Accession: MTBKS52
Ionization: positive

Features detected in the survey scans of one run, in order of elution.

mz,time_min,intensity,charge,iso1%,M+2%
715.670,17.40,1.2e1,-,-,-
538.526,17.41,4.6e1,-,-,-
554.560,17.41,4.5e1,-,-,-
674.666,17.41,3.8e1,-,-,-
533.360,17.41,2.4e1,-,-,-
452.402,17.41,1.8e1,-,-,-
699.637,17.41,1.3e1,-,-,-
565.552,17.42,2.9e1,-,-,-
583.591,17.42,2.7e1,-,-,-
575.521,17.42,2.3e1,-,-,-
141.956,17.42,1.6e1,-,-,-
422.370,17.42,1.4e1,-,-,-
671.598,17.42,1.2e1,-,-,-
568.571,17.43,4.7e1,-,-,-
413.267,17.43,4.1e1,-,-,-
616.570,17.43,4.1e1,-,-,-
589.549,17.43,2.7e1,-,-,-
506.465,17.43,1.9e1,-,-,-
495.461,17.43,1.2e1,-,-,-
602.555,17.44,4.0e1,-,-,-
533.464,17.44,1.8e1,-,-,-
562.531,17.45,4.2e1,-,-,-
508.490,17.45,2.4e1,-,-,-
507.457,17.45,2.1e1,-,-,-
494.464,17.45,2.1e1,-,-,-
774.248,17.45,1.6e1,-,-,-
408.361,17.45,1.5e1,-,-,-
720.695,17.45,1.3e1,-,-,-
732.715,17.45,1.1e1,-,-,-
357.264,17.45,4.6e1,-,-,-
551.522,17.45,2.7e1,-,-,-
547.486,17.45,2.0e1,-,-,-
696.659,17.45,1.9e1,-,-,-
410.350,17.45,1.8e1,-,-,-
394.350,17.45,1.8e1,-,-,-
489.335,17.45,1.6e1,-,-,-
158.963,17.45,1.6e1,-,-,-
407.326,17.45,1.2e1,-,-,-
632.602,17.46,4.8e1,-,-,-
648.630,17.46,4.8e1,-,-,-
646.634,17.46,4.0e1,-,-,-
574.517,17.46,3.8e1,-,-,-
644.619,17.46,3.6e1,-,-,-
217.107,17.46,3.5e1,-,-,-
586.533,17.46,2.8e1,-,-,-
526.527,17.47,3.7e1,-,-,-
385.294,17.47,3.5e1,-,-,-
692.705,17.47,2.7e1,-,-,-
429.315,17.47,2.7e1,-,-,-
498.503,17.47,2.4e1,-,-,-
510.499,17.48,4.1e1,-,-,-
619.593,17.48,3.3e1,-,-,-
628.574,17.48,2.9e1,-,-,-
678.677,17.48,2.8e1,-,-,-
549.511,17.48,2.7e1,-,-,-
380.338,17.48,1.7e1,-,-,-
674.652,17.49,3.8e1,-,-,-
767.512,17.49,3.8e1,-,-,-
638.653,17.49,3.7e1,-,-,-
882.484,17.49,3.3e1,-,-,-
664.461,17.49,3.0e1,-,-,-
751.511,17.49,2.9e1,-,-,-
599.545,17.49,1.4e1,-,-,-
705.521,17.50,3.4e1,-,-,-
546.498,17.50,3.3e1,-,-,-
674.667,17.50,2.9e1,-,-,-
539.534,17.50,2.9e1,-,-,-
699.211,17.50,2.6e1,-,-,-
686.205,17.50,2.6e1,-,-,-
561.509,17.50,2.4e1,-,-,-
551.538,17.50,2.4e1,-,-,-
459.332,17.50,1.6e1,-,-,-
716.710,17.50,1.5e1,-,-,-
702.568,17.50,1.5e1,-,-,-
660.644,17.50,4.3e1,-,-,-
650.653,17.50,4.1e1,-,-,-
574.529,17.50,3.3e1,-,-,-
694.706,17.50,1.3e1,-,-,-
111.019,17.50,9.1e0,-,-,-
684.204,17.51,4.7e1,-,-,-
633.607,17.51,2.7e1,-,-,-
700.206,17.51,2.4e1,-,-,-
149.930,17.51,1.1e1,-,-,-
548.515,17.52,4.0e1,-,-,-
487.365,17.52,3.6e1,-,-,-
637.628,17.52,3.1e1,-,-,-
704.709,17.52,2.0e1,-,-,-
698.219,17.53,4.3e1,-,-,-
534.498,17.53,3.1e1,-,-,-
601.542,17.53,1.7e1,-,-,-
663.458,17.54,4.7e1,-,-,-
536.516,17.54,4.1e1,-,-,-
563.529,17.54,2.4e1,-,-,-
170.100,17.54,8.1e0,-,-,-
621.614,17.55,3.8e1,-,-,-
371.275,17.55,3.3e1,-,-,-
581.590,17.55,3.0e1,-,-,-
600.540,17.55,2.6e1,-,-,-
533.470,17.55,2.6e1,-,-,-
537.513,17.55,2.5e1,-,-,-
129.987,17.55,1.8e1,-,-,-
500.526,17.55,1.1e1,-,-,-
588.546,17.56,4.4e1,-,-,-
313.234,17.56,3.1e1,-,-,-
506.473,17.56,2.2e1,-,-,-
670.625,17.56,2.0e1,-,-,-
336.315,17.56,1.4e1,-,-,-
484.376,17.56,1.2e1,-,-,-
466.431,17.56,1.1e1,-,-,-
158.972,17.56,1.1e1,-,-,-
540.548,17.56,4.4e1,-,-,-
624.650,17.56,3.7e1,-,-,-
616.576,17.56,3.5e1,-,-,-
619.595,17.56,3.2e1,-,-,-
585.491,17.56,2.0e1,-,-,-
419.322,17.56,1.6e1,-,-,-
514.529,17.56,1.6e1,-,-,-
102.093,17.56,1.5e1,-,-,-
632.605,17.57,4.7e1,-,-,-
650.663,17.57,4.3e1,-,-,-
102.128,17.57,3.9e1,-,-,-
763.515,17.57,2.6e1,-,-,-
496.482,17.57,2.4e1,-,-,-
583.597,17.57,2.3e1,-,-,-
513.410,17.57,2.1e1,-,-,-
521.482,17.57,2.1e1,-,-,-
445.316,17.58,4.3e1,-,-,-
538.530,17.58,4.2e1,-,-,-
602.559,17.58,3.7e1,-,-,-
112.089,17.58,2.3e1,-,-,-
698.634,17.58,1.8e1,-,-,-
136.021,17.58,1.0e1,-,-,-
643.607,17.59,1.6e1,-,-,-
357.264,17.60,4.1e1,-,-,-
524.519,17.60,3.8e1,-,-,-
635.626,17.60,2.4e1,-,-,-
242.928,17.60,1.6e1,-,-,-
511.491,17.60,1.5e1,-,-,-
582.583,17.61,4.3e1,-,-,-
691.523,17.61,2.9e1,-,-,-
304.976,17.61,2.5e1,-,-,-
751.526,17.61,1.9e1,-,-,-
550.524,17.62,3.8e1,-,-,-
522.496,17.62,3.4e1,-,-,-
507.470,17.62,1.7e1,-,-,-
479.432,17.62,1.2e1,-,-,-
492.439,17.63,1.8e1,-,-,-
473.348,17.63,1.7e1,-,-,-
687.670,17.63,1.4e1,-,-,-
526.537,17.64,3.2e1,-,-,-
102.090,17.64,1.8e1,-,-,-
414.278,17.64,1.4e1,-,-,-
691.705,17.64,1.2e1,-,-,-
660.644,17.65,4.2e1,-,-,-
652.653,17.65,3.0e1,-,-,-
797.165,17.65,1.6e1,-,-,-
540.541,17.66,4.3e1,-,-,-
650.644,17.66,3.7e1,-,-,-
498.504,17.66,2.7e1,-,-,-
719.529,17.66,2.3e1,-,-,-
603.578,17.66,2.2e1,-,-,-
665.525,17.66,1.0e1,-,-,-
538.538,17.67,4.4e1,-,-,-
632.612,17.67,4.3e1,-,-,-
688.664,17.67,3.2e1,-,-,-
680.692,17.67,2.2e1,-,-,-
700.666,17.67,2.0e1,-,-,-
615.550,17.67,1.6e1,-,-,-
393.296,17.67,1.4e1,-,-,-
614.533,17.67,2.8e1,-,-,-
637.644,17.67,2.3e1,-,-,-
531.426,17.67,2.3e1,-,-,-
406.337,17.68,2.7e1,-,-,-
429.312,17.68,2.5e1,-,-,-
611.624,17.68,2.5e1,-,-,-
507.457,17.68,2.1e1,-,-,-
569.571,17.68,2.1e1,-,-,-
526.410,17.68,1.7e1,-,-,-
147.985,17.68,1.3e1,-,-,-
581.576,17.69,4.1e1,-,-,-
663.459,17.69,3.3e1,-,-,-
591.570,17.69,2.5e1,-,-,-
763.509,17.69,2.2e1,-,-,-
661.486,17.69,2.1e1,-,-,-
430.917,17.69,2.0e1,-,-,-
508.477,17.69,2.0e1,-,-,-
519.454,17.69,1.7e1,-,-,-
530.468,17.69,1.5e1,-,-,-
597.472,17.69,1.1e1,-,-,-
551.522,17.70,3.4e1,-,-,-
496.490,17.70,2.5e1,-,-,-
624.640,17.71,4.6e1,-,-,-
540.549,17.71,4.4e1,-,-,-
546.495,17.71,3.1e1,-,-,-
532.474,17.71,2.6e1,-,-,-
533.478,17.71,2.2e1,-,-,-
680.713,17.71,2.1e1,-,-,-
716.698,17.71,1.9e1,-,-,-
679.684,17.71,1.5e1,-,-,-
465.419,17.71,1.0e1,-,-,-
